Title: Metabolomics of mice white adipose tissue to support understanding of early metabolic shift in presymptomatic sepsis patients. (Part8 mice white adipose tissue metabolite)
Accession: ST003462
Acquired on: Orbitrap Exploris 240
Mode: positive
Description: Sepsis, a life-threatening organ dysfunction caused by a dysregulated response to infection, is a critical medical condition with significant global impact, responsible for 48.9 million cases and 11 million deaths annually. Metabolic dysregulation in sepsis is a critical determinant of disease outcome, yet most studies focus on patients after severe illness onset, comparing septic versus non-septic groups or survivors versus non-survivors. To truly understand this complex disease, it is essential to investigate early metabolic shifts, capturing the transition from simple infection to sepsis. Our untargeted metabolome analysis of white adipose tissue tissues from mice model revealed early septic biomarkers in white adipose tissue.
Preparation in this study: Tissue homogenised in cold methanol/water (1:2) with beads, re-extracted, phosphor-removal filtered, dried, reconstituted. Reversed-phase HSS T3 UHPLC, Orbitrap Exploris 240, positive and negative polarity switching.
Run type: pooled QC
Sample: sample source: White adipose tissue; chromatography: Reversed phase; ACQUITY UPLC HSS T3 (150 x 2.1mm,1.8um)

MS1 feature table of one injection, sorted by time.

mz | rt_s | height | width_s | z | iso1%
600.698 | 494 | 1.0e5 | 13 | - | -
137.096 | 494 | 9.8e4 | 9 | - | -
225.132 | 494 | 8.4e4 | 4 | - | -
239.162 | 495 | 8.7e5 | 4 | - | -
263.081 | 495 | 5.1e5 | 4 | - | -
667.916 | 495 | 4.3e5 | 3 | - | -
203.143 | 495 | 3.8e5 | 3 | - | -
269.248 | 495 | 1.3e5 | 41 | - | -
111.117 | 496 | 9.0e5 | 5 | - | -
623.889 | 496 | 6.9e5 | 3 | - | -
304.300 | 496 | 6.8e5 | 3 | - | -
342.170 | 496 | 2.6e5 | 4 | - | -
343.209 | 496 | 2.3e5 | 3 | - | -
725.519 | 496 | 1.2e5 | 3 | - | -
91.054 | 496 | 1.1e5 | 41 | - | -
386.135 | 496 | 1.0e5 | 6 | - | -
200.128 | 496 | 7.4e4 | 7 | - | -
557.850 | 496 | 8.7e5 | 4 | 2 | 40
229.143 | 496 | 6.9e5 | 3 | - | -
135.117 | 496 | 6.5e5 | 3 | - | -
99.008 | 496 | 3.5e5 | 3 | - | -
300.061 | 496 | 2.9e5 | 3 | - | -
353.049 | 496 | 2.7e5 | 3 | - | -
173.081 | 496 | 2.0e5 | 3 | - | -
210.193 | 496 | 2.0e5 | 7 | - | -
244.227 | 496 | 1.9e5 | 3 | - | -
151.148 | 496 | 1.7e5 | 3 | - | -
296.220 | 496 | 1.7e5 | 3 | - | -
250.187 | 496 | 1.4e5 | 3 | - | -
97.065 | 496 | 1.3e5 | 38 | - | -
280.162 | 496 | 9.3e4 | 10 | - | -
299.078 | 497 | 7.2e5 | 3 | - | -
447.283 | 497 | 6.8e5 | 3 | - | -
744.453 | 497 | 6.0e5 | 3 | - | -
430.888 | 497 | 5.6e5 | 3 | - | -
788.479 | 497 | 5.3e5 | 3 | - | -
432.885 | 497 | 4.1e5 | 3 | - | -
281.051 | 497 | 3.8e5 | 3 | - | -
425.270 | 497 | 3.7e5 | 3 | - | -
225.043 | 497 | 3.2e5 | 3 | - | -
346.135 | 497 | 2.9e5 | 3 | - | -
290.209 | 497 | 2.6e5 | 5 | - | -
243.195 | 497 | 2.6e5 | 7 | - | -
428.891 | 497 | 2.5e5 | 3 | - | -
454.867 | 497 | 2.4e5 | 3 | - | -
452.870 | 497 | 2.2e5 | 3 | - | -
920.557 | 497 | 2.0e5 | 3 | - | -
466.293 | 497 | 2.0e5 | 3 | - | -
222.112 | 497 | 1.8e5 | 59 | - | -
207.033 | 497 | 1.6e5 | 3 | - | -
268.227 | 498 | 7.8e5 | 3 | - | -
700.427 | 498 | 5.5e5 | 4 | - | -
656.401 | 498 | 4.6e5 | 3 | - | -
568.347 | 498 | 2.9e5 | 3 | - | -
480.299 | 498 | 1.1e5 | 3 | - | -
239.200 | 498 | 1.1e5 | 30 | - | -
364.834 | 498 | 1.0e5 | 14 | - | -
304.191 | 498 | 1.7e5 | 3 | - | -
325.201 | 499 | 6.1e5 | 3 | - | -
185.154 | 499 | 4.7e5 | 3 | - | -
711.440 | 499 | 2.5e5 | 4 | 2 | 92
221.190 | 499 | 1.0e5 | 3 | - | -
667.414 | 499 | 7.9e5 | 4 | 2 | 73
689.427 | 499 | 4.9e5 | 4 | 2 | 67
167.143 | 499 | 3.5e5 | 4 | - | -
567.364 | 499 | 2.9e5 | 4 | - | -
279.195 | 499 | 2.9e5 | 3 | - | -
267.157 | 499 | 2.0e5 | 3 | - | -
654.259 | 499 | 1.1e5 | 29 | - | -
135.117 | 500 | 6.7e5 | 3 | - | -
153.127 | 500 | 4.7e5 | 3 | - | -
337.271 | 500 | 3.6e5 | 12 | - | -
285.206 | 500 | 1.1e5 | 6 | - | -
288.922 | 500 | 1.0e5 | 29 | - | -
103.050 | 500 | 7.6e4 | 11 | - | -
263.200 | 500 | 7.5e4 | 5 | - | -
310.201 | 501 | 8.1e5 | 3 | - | -
315.157 | 501 | 3.0e5 | 3 | - | -
237.185 | 501 | 2.8e5 | 9 | - | -
348.217 | 501 | 1.6e5 | 3 | - | -
223.206 | 501 | 1.2e5 | 3 | - | -
378.813 | 501 | 1.2e5 | 30 | - | -
100.112 | 501 | 1.2e5 | 41 | - | -
725.521 | 501 | 1.1e5 | 11 | - | -
137.096 | 501 | 1.0e5 | 28 | - | -
248.900 | 501 | 1.0e5 | 36 | - | -
175.090 | 501 | 9.4e4 | 12 | - | -
272.258 | 501 | 6.7e5 | 3 | - | -
221.117 | 501 | 5.6e5 | 3 | - | -
920.557 | 501 | 4.4e5 | 3 | 1 | 79
353.266 | 501 | 3.0e5 | 60 | - | -
277.180 | 501 | 3.0e5 | 5 | - | -
460.781 | 501 | 2.5e5 | 11 | - | -
964.583 | 501 | 2.4e5 | 3 | - | -
83.060 | 501 | 1.3e5 | 56 | - | -
315.289 | 501 | 1.2e5 | 11 | - | -
476.307 | 501 | 1.1e5 | 28 | - | -
876.532 | 502 | 7.5e5 | 4 | 1 | 44
682.290 | 502 | 5.9e5 | 60 | - | -
211.169 | 502 | 4.5e5 | 10 | - | -
307.248 | 502 | 2.7e5 | 5 | - | -
698.264 | 502 | 2.5e5 | 57 | - | -
115.039 | 502 | 2.2e5 | 5 | - | -
416.756 | 502 | 2.0e5 | 3 | - | -
444.807 | 502 | 1.3e5 | 53 | - | -
127.075 | 502 | 7.9e4 | 6 | - | -
654.332 | 502 | 7.7e4 | 5 | - | -
175.096 | 503 | 7.5e5 | 3 | - | -
403.257 | 503 | 7.4e5 | 3 | 2 | 45
101.023 | 503 | 4.6e5 | 3 | - | -
436.269 | 503 | 4.1e5 | 3 | - | -
119.034 | 503 | 3.9e5 | 3 | - | -
269.173 | 503 | 3.0e5 | 5 | - | -
392.243 | 503 | 2.9e5 | 3 | - | -
253.141 | 503 | 2.4e5 | 4 | - | -
157.086 | 503 | 1.9e5 | 3 | - | -
394.743 | 503 | 1.7e5 | 3 | - | -
295.226 | 503 | 1.6e5 | 24 | - | -
230.183 | 503 | 8.8e4 | 9 | - | -
99.080 | 503 | 8.5e4 | 28 | - | -
524.322 | 503 | 9.0e5 | 3 | 1 | 31
480.296 | 503 | 6.6e5 | 3 | 1 | 28
297.204 | 503 | 5.7e5 | 60 | - | -
440.278 | 503 | 2.5e5 | 3 | - | -
194.116 | 503 | 2.0e5 | 60 | - | -
225.185 | 503 | 1.6e5 | 52 | - | -
136.062 | 503 | 1.0e5 | 26 | - | -
366.865 | 503 | 9.6e4 | 3 | - | -
128.107 | 503 | 9.0e4 | 24 | - | -
221.154 | 503 | 8.6e4 | 5 | - | -
289.180 | 504 | 1.0e5 | 5 | - | -
281.210 | 504 | 9.2e4 | 11 | - | -
478.293 | 505 | 4.0e5 | 3 | - | -
367.257 | 505 | 3.9e5 | 3 | - | -
233.154 | 505 | 1.6e5 | 5 | - | -
281.117 | 505 | 1.5e5 | 3 | - | -
341.305 | 505 | 9.9e4 | 5 | - | -
104.071 | 505 | 1.0e5 | 3 | - | -
183.102 | 506 | 5.3e5 | 5 | - | -
256.191 | 506 | 4.5e5 | 3 | - | -
330.227 | 506 | 3.3e5 | 3 | - | -
296.222 | 506 | 3.2e5 | 3 | - | -
165.091 | 506 | 2.6e5 | 5 | - | -
86.060 | 506 | 2.6e5 | 4 | - | -
216.196 | 506 | 1.5e5 | 3 | - | -
359.291 | 506 | 1.4e5 | 3 | - | -
163.112 | 506 | 1.1e5 | 4 | - | -
329.244 | 506 | 8.6e4 | 3 | - | -
149.096 | 506 | 7.8e4 | 3 | - | -
205.159 | 507 | 6.8e5 | 4 | - | -
135.080 | 507 | 4.3e5 | 4 | - | -
368.301 | 507 | 3.9e5 | 3 | - | -
265.180 | 507 | 2.5e5 | 5 | - | -
121.065 | 507 | 1.1e5 | 3 | - | -
72.044 | 507 | 7.7e4 | 7 | - | -
87.084 | 507 | 2.1e5 | 22 | - | -
315.157 | 507 | 1.8e5 | 3 | - | -
211.206 | 507 | 9.9e4 | 17 | - | -
301.249 | 508 | 6.6e5 | 3 | - | -
289.194 | 508 | 2.4e5 | 3 | - | -
450.771 | 508 | 1.7e5 | 8 | 2 | 58
331.188 | 509 | 7.3e5 | 4 | 1 | 21
165.055 | 509 | 4.4e5 | 3 | - | -
253.143 | 509 | 3.5e5 | 5 | - | -
197.081 | 509 | 2.8e5 | 4 | - | -
347.162 | 509 | 1.5e5 | 3 | - | -
163.148 | 509 | 8.8e4 | 8 | - | -
240.232 | 509 | 5.1e5 | 3 | - | -
273.185 | 509 | 8.5e4 | 24 | - | -
365.278 | 510 | 8.4e5 | 3 | - | -
186.185 | 510 | 3.9e5 | 3 | - | -
293.175 | 510 | 1.6e5 | 6 | - | -
282.279 | 510 | 8.3e4 | 24 | - | -
98.079 | 510 | 7.5e4 | 18 | - | -
280.248 | 511 | 8.9e5 | 3 | - | -
263.222 | 511 | 5.3e5 | 4 | - | -
217.159 | 511 | 1.1e5 | 6 | - | -
238.144 | 511 | 6.7e5 | 3 | - | -
294.206 | 511 | 5.0e5 | 4 | - | -
320.243 | 511 | 4.0e5 | 6 | - | -
315.135 | 511 | 3.2e5 | 3 | - | -
141.102 | 511 | 1.9e5 | 59 | - | -
175.112 | 511 | 1.3e5 | 5 | - | -
488.659 | 511 | 8.2e4 | 9 | - | -
207.159 | 511 | 8.1e4 | 7 | - | -
193.143 | 511 | 8.0e4 | 8 | - | -
367.246 | 512 | 1.6e5 | 4 | - | -
327.253 | 512 | 1.4e5 | 4 | - | -
103.075 | 512 | 1.3e5 | 11 | - | -
335.220 | 512 | 1.2e5 | 6 | - | -
215.164 | 512 | 1.0e5 | 7 | - | -
313.330 | 512 | 8.4e4 | 18 | - | -
230.211 | 513 | 4.0e5 | 4 | - | -
313.237 | 513 | 1.4e5 | 8 | - | -
392.288 | 513 | 9.8e4 | 10 | - | -
386.135 | 513 | 9.7e4 | 15 | - | -
199.133 | 513 | 7.8e4 | 5 | - | -
253.215 | 513 | 2.0e5 | 11 | - | -
594.396 | 513 | 1.5e5 | 3 | - | -
251.185 | 513 | 1.3e5 | 52 | - | -
